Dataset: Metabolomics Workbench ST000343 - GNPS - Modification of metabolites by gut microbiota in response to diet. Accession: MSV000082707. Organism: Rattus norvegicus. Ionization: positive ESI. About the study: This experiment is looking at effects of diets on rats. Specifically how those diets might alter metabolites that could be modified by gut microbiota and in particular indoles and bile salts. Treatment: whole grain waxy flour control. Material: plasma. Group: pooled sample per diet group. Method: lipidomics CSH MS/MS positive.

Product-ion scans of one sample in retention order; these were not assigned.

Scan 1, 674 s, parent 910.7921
85.108/38 97.014/18 117.106/38 147.856/16 148.120/13 251.891/14 265.240/32 290.019/16 307.009/13 342.398/25 476.346/14 512.716/13 515.964/18 516.595/13 519.570/13 541.838/23 561.290/15 593.613/15 599.500/20 600.497/13 625.509/74 627.529/58 628.546/41 631.784/14 653.562/16 653.720/20 676.681/13 682.088/17 800.838/13 805.885/15 824.229/17 833.802/14 906.259/13 910.791/1000

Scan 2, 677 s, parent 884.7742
88.109/24 95.088/25 117.091/26 128.967/24 198.767/22 274.865/30 284.886/21 388.000/21 401.315/30 430.446/28 489.421/23 555.237/29 559.454/26 577.600/46 577.904/21 578.525/27 579.569/27 616.059/27 627.572/21 688.741/24 692.467/26 702.194/21 751.932/21 826.193/21 863.600/22 867.584/29 867.666/29 884.775/1000

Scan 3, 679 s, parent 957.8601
45.043/1000 102.966/128 132.954/117 136.985/153 247.236/675 286.052/217 301.277/218 413.713/109 414.086/130 449.173/131 468.493/108 489.053/135 509.251/145 550.078/108 573.479/145 601.527/819 601.625/118 602.521/876 609.561/126 627.538/311 629.542/313 630.536/300 631.576/176 643.109/144 654.125/117 658.607/214 659.612/122 705.745/241 732.964/117 796.179/144 800.933/439 909.546/137 915.287/127 957.866/392

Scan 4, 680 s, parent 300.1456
45.032/188 80.046/227 80.073/77 93.059/494 93.118/59 104.046/151 106.065/1000 106.122/99 109.897/50 121.010/94 132.908/50 137.003/75 150.032/244 164.857/54 198.047/54 200.096/107 219.102/163 219.154/58 266.202/54 271.994/49 279.828/51 282.138/88

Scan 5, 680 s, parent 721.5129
57.974/35 59.062/1000 69.069/114 78.055/54 100.094/30 162.901/33 187.953/38 204.173/33 209.259/37 232.073/65 320.067/30 397.274/150 488.672/33 549.352/35 552.155/38 587.040/41 595.000/47 607.376/103 640.185/33 642.586/39 675.854/35 692.679/31

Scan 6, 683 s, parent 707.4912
45.048/1000 70.939/78 87.043/73 89.001/125 101.005/193 111.120/130 156.909/78 201.165/72 204.771/72 223.211/96 251.270/75 294.122/78 301.108/84 324.764/80 346.240/72 351.723/98 379.864/72 414.831/83 494.432/72 541.786/80 583.894/139 583.968/72 602.780/127 629.828/80 663.456/268 707.498/220

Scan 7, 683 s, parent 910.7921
71.052/39 81.064/96 147.876/37 176.197/48 205.068/33 216.204/36 234.166/38 247.193/71 296.927/34 329.957/73 374.354/37 376.438/42 377.349/43 382.668/37 441.358/43 461.531/58 514.265/38 571.502/37 592.647/34 604.604/41 621.402/36 623.969/34 626.593/46 627.531/52 635.672/43 647.311/33 706.431/35 713.347/33 787.788/279 795.287/46 840.006/52 852.857/46 906.965/55 910.791/1000

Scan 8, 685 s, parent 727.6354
57.074/93 62.998/58 95.090/73 97.916/67 109.099/143 134.989/63 153.914/65 216.024/70 219.225/82 266.230/75 359.283/139 361.311/87 361.351/64 379.376/93 388.171/77 417.695/63 433.012/62 436.760/59 448.397/62 508.797/102 581.830/70 582.068/67 600.758/68 611.385/80 617.586/76 617.771/68 621.818/63 631.393/58 676.401/119 704.828/64 719.451/77 727.641/1000

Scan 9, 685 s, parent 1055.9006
84.871/81 137.016/127 156.073/194 230.173/99 252.274/81 301.357/86 310.306/105 321.166/118 349.218/135 399.955/95 405.252/337 421.191/161 436.389/105 477.275/141 487.872/92 533.325/130 533.392/102 543.017/286 642.804/82 697.450/109 713.624/87 739.119/80 757.599/1000 757.787/105 758.614/242 784.634/150 785.609/809 785.791/129 786.607/164 786.646/154 887.472/221 932.145/85 1025.500/86 1027.973/175 1034.109/88 1037.805/130

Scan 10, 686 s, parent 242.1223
79.053/425 79.084/119 93.064/128 100.105/94 106.065/1000 106.127/118 116.905/102 127.047/89 169.125/94 196.078/239 208.844/89 214.073/223 221.037/82

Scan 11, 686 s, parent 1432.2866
41.931/36 43.958/35 106.985/38 337.057/48 377.951/36 381.953/37 383.815/67 485.971/53 514.020/46 568.595/44 578.493/51 579.976/36 622.408/37 647.516/47 666.138/44 671.249/36 677.424/38 694.679/50 727.635/1000 727.830/88 728.027/41 728.289/67 728.663/166 728.742/50 729.654/77 748.330/50 752.122/38 819.070/38 878.190/36 906.252/117 917.010/44 950.411/37 950.466/38 1048.727/41 1107.612/58 1192.348/57

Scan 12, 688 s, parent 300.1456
45.031/239 59.036/94 59.065/106 67.051/118 79.053/109 93.058/437 93.105/115 106.067/1000 122.005/153 161.182/88 171.922/87 189.855/109 200.772/87 202.190/94 208.055/268 208.097/152 220.075/249 224.062/88 238.144/151 264.751/86

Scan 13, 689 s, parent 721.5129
59.063/1000 60.080/181 83.990/60 109.116/53 161.905/57 172.225/115 173.812/62 173.893/64 187.918/104 219.996/56 320.375/52 327.903/60 335.372/52 369.667/56 388.986/56 397.266/342 399.880/60 497.818/57 506.855/83 520.145/56 541.343/68 578.442/80 588.195/56 601.729/60 604.691/52 634.544/56 652.788/60 672.307/95 689.329/76 690.409/55

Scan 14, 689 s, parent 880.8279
56.890/51 71.088/85 83.090/48 120.872/32 125.986/34 144.846/30 217.157/49 226.943/95 239.246/64 249.271/33 267.263/41 287.014/32 546.755/34 579.537/1000 579.688/55 580.184/40 580.241/39 580.309/64 580.524/146 581.631/35 607.564/645 608.289/33 776.284/74 804.042/34

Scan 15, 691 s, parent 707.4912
45.047/1000 151.029/40 151.125/43 156.140/40 168.902/41 228.061/46 242.303/43 253.032/40 255.873/40 257.917/41 280.917/39 312.691/41 336.907/46 367.408/39 439.196/146 443.789/39 455.082/156 551.335/345 551.548/50 564.119/39 565.889/56 577.987/40 623.337/59 663.442/120 666.419/43

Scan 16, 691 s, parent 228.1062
45.027/42 93.058/556 93.093/53 106.063/1000 106.133/48 106.921/37 142.052/50 143.866/36 169.205/33 186.100/34 216.137/31

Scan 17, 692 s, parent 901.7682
45.047/454 45.918/148 62.054/158 79.013/160 82.078/281 177.228/220 178.867/143 191.172/160 223.255/170 229.773/158 301.707/151 372.712/149 446.172/145 509.900/474 529.885/149 551.870/154 577.492/322 579.508/391 585.120/181 601.535/1000 601.632/235 603.522/285 603.634/169 604.515/333 664.331/147 678.844/169 680.131/141 702.513/149 758.565/195 772.357/148 792.214/149 814.494/239 884.764/353

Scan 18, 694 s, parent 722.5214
59.063/1000 60.084/307 157.997/136 166.826/130 200.105/123 234.954/119 254.976/140 309.377/130 321.311/122 354.256/123 367.340/453 382.803/166 397.281/621 397.346/165 398.272/177 430.326/132 438.166/156 488.507/139 535.093/131 551.329/288 567.444/122 607.392/382 607.594/132 630.089/143 652.750/120 663.413/460 720.576/131

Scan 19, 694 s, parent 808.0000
101.864/63 133.837/95 169.013/65 186.069/68 195.211/63 218.236/63 223.122/68 255.120/69 268.005/62 291.341/69 352.834/64 361.281/66 392.404/85 408.908/63 410.751/64 415.456/80 548.234/69 589.995/65 593.235/65 602.518/64 664.049/69 688.066/116 696.754/80 723.339/64 772.803/96 808.009/1000

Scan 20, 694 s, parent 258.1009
41.012/109 58.062/432 59.089/111 66.049/126 77.078/114 81.069/519 84.955/335 92.045/606 93.058/278 106.068/1000 106.124/157 121.944/223 121.965/120 146.035/202 146.074/104 190.783/147 225.258/108 237.242/127 246.163/108

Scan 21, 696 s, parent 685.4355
59.923/201 99.079/33 112.976/42 180.909/35 182.046/68 185.793/49 196.110/31 233.031/33 233.171/57 284.878/33 317.052/33 351.142/33 401.475/33 481.838/37 492.730/36 498.681/47 500.526/38 515.452/35 519.267/35 522.571/33 544.501/31 548.435/33 549.483/40 561.069/32 641.318/41 656.962/35 677.886/46 685.440/1000

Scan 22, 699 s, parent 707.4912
45.045/1000 167.031/74 178.168/73 181.018/177 192.078/82 197.990/73 199.983/72 200.873/89 205.990/113 208.802/128 223.262/71 289.735/82 341.859/99 370.662/72 402.065/72 441.008/128 514.657/73 551.341/237 552.897/88 553.491/73 561.520/98 563.081/87 585.120/67 587.776/159 607.363/143 616.756/68 630.426/67 648.202/87 681.897/68

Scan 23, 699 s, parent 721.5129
59.062/1000 108.960/35 138.143/50 223.159/40 294.043/37 297.258/53 308.045/37 317.918/36 359.293/46 369.270/52 381.656/43 397.278/199 398.388/55 425.514/46 434.698/46 474.516/37 481.221/47 563.318/40 566.308/50 585.161/37 602.477/42 605.807/37 608.325/37 635.802/40 663.443/141 691.185/110 694.617/47

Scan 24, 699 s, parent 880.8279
85.098/127 202.030/86 223.117/89 242.928/88 277.298/95 301.706/176 348.414/90 350.711/95 373.981/99 380.043/88 385.737/87 410.820/103 455.091/260 474.437/103 504.556/103 551.523/88 578.744/99 579.536/1000 579.651/102 580.515/183 580.557/139 585.829/98 607.574/710 608.553/118 618.270/95 624.498/132 636.322/98 636.523/106 676.537/120 702.726/230 708.430/88 716.849/89 772.531/96 772.781/85 804.317/115

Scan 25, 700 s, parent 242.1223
64.988/308 67.046/192 67.075/77 70.046/218 70.064/100 74.941/75 78.034/96 93.055/1000 95.062/254 106.066/458 106.116/88 124.093/75 159.930/93 165.876/75 196.073/106 204.000/80

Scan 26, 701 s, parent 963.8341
53.921/56 65.931/62 72.990/73 107.073/57 166.187/58 217.914/156 238.163/52 278.160/73 328.892/62 341.787/63 391.130/62 409.234/60 418.047/57 442.904/57 459.756/90 461.371/58 498.395/68 543.015/84 572.242/52 594.859/62 642.221/53 652.026/62 679.577/145 695.556/53 821.991/58 840.806/79 874.107/68 887.267/53 906.049/73 927.352/53 949.204/52 963.838/1000

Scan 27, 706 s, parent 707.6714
81.074/1000 99.105/71 107.144/274 111.123/95 117.920/71 151.153/181 175.140/82 189.161/146 189.186/83 208.952/78 241.193/191 279.227/116 280.916/78 304.086/147 345.013/72 363.312/157 369.355/177 392.393/77 405.365/252 406.825/88 419.390/638 431.405/96 462.445/71 495.080/72 506.947/72 525.728/72 542.547/87 567.567/97 568.416/86 580.268/76 603.958/72 618.273/72 628.365/92 631.393/74 645.608/73 663.383/123

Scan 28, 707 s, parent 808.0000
44.930/60 72.101/64 100.117/137 154.136/61 159.133/60 165.120/72 182.000/71 182.116/71 193.857/69 195.202/94 228.232/63 239.174/61 342.255/72 386.171/76 406.155/66 441.240/64 451.810/71 498.948/67 501.203/74 521.443/68 539.421/65 560.814/65 593.893/61 602.047/65 615.493/129 642.789/62 655.918/61 658.304/72 752.973/67 756.065/109 768.100/77 794.624/131 807.998/1000

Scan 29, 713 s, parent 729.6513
58.013/48 80.913/89 88.074/147 213.015/46 242.239/118 259.264/58 369.360/106 371.092/252 380.927/59 405.019/53 447.533/46 481.310/47 496.268/50 511.351/50 541.384/48 542.631/47 562.662/46 570.512/57 593.443/46 607.575/57 616.001/52 628.753/53 729.659/1000

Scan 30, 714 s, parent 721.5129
42.036/202 59.061/1000 60.079/103 144.950/38 167.812/43 173.955/48 182.124/44 220.030/45 268.803/38 269.964/53 277.794/38 283.115/38 318.343/77 362.797/88 366.131/38 397.271/213 417.793/40 427.982/47 476.984/73 485.718/41 485.933/36 504.195/42 555.534/38 566.814/54 571.320/37 607.381/104 645.676/39 678.319/35

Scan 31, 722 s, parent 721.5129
59.059/1000 59.087/161 137.027/34 177.144/35 185.075/86 227.809/39 326.387/43 340.302/34 363.027/36 397.281/93 398.235/82 437.301/42 466.431/34 481.159/36 496.221/90 550.887/40 579.529/153 607.397/48 610.073/37 656.718/46 657.627/49 662.554/34 662.614/36 710.619/45

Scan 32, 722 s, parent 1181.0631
43.055/97 58.931/172 81.074/214 95.080/330 165.156/265 237.986/139 239.228/702 270.010/103 339.258/174 349.263/268 367.285/172 401.674/102 477.913/102 520.724/115 538.820/117 568.183/102 623.530/844 651.542/116 652.613/157 653.555/159 679.296/220 679.561/199 861.737/362 861.799/245 862.044/284 862.725/130 863.746/157 879.709/133 889.802/1000 890.796/232 890.888/124 907.811/124 940.362/116 1146.032/402 1146.212/123 1181.064/144

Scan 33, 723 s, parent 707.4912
45.045/1000 45.064/194 82.888/110 83.894/68 93.866/68 143.921/65 154.915/77 174.010/93 179.067/69 239.792/99 323.265/145 354.962/70 435.812/82 436.532/73 447.327/77 450.553/79 456.238/314 492.481/69 493.703/77 518.691/73 519.712/73 551.331/182 593.948/73 613.107/67 648.396/108 656.815/65 663.450/82 664.432/64

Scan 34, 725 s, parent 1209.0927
81.042/75 95.053/121 111.043/82 163.158/117 349.301/151 349.347/75 377.315/206 395.309/73 474.529/67 542.560/65 623.527/71 624.530/80 651.551/674 651.747/98 658.068/99 669.620/66 679.580/141 698.135/67 705.721/156 737.887/83 754.751/62 834.956/101 889.789/1000 890.281/62 890.800/185 907.785/133 917.813/735 917.962/67 918.836/201 918.924/65 920.965/122 935.839/131 1174.086/396 1175.041/155 1175.124/90 1195.085/70

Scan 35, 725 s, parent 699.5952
54.049/85 69.067/137 71.084/687 73.032/191 73.060/79 83.081/458 97.099/93 99.119/239 105.001/1000 111.115/121 140.960/79 166.906/86 172.934/112 181.018/112 245.218/80 301.156/80 311.300/314 311.355/83 331.847/84 357.273/133 364.913/78 394.478/84 429.246/275 429.301/214 430.313/413 472.255/78 494.901/174 531.777/78 603.903/102 622.821/121 631.415/93 638.031/164 678.185/77 689.991/211 696.224/77

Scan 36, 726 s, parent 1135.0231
43.908/31 95.046/140 111.042/80 265.259/63 349.274/120 377.291/42 382.719/48 493.865/32 521.102/35 601.125/32 607.777/36 623.510/87 623.563/41 735.533/36 740.713/37 833.709/82 861.753/1000 861.919/69 861.988/54 862.750/177 862.947/30 900.870/35 927.632/45 968.488/34 1117.983/116 1118.962/52

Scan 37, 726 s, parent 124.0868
40.166/52 40.338/48 42.034/1000 42.093/74 43.846/49 53.012/162 55.670/48 60.669/77 61.480/48 77.469/55 103.454/52

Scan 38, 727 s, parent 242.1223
41.038/396 60.043/282 60.070/157 77.034/143 78.031/359 93.061/156 104.059/198 106.066/1000 124.945/190 125.125/116 191.092/141 196.086/495 214.103/166

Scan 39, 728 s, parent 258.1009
50.933/81 63.918/99 80.050/153 80.068/141 93.055/354 93.079/98 105.012/86 106.065/1000 183.101/124 196.127/104 217.844/323 240.082/147

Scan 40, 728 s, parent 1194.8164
97.871/95 184.924/91 201.155/248 257.215/535 260.164/236 406.362/82 487.453/93 597.144/143 610.397/88 614.941/130 619.281/139 675.327/130 729.267/186 729.325/207 731.431/94 771.893/99 784.346/88 785.324/237 785.381/223 785.439/162 802.851/134 832.550/263 841.407/355 843.518/124 855.442/82 897.476/124 897.542/138 914.349/93 923.717/88 957.362/143 1046.429/82 1083.439/134 1087.872/118 1094.971/94 1157.714/286 1194.829/1000
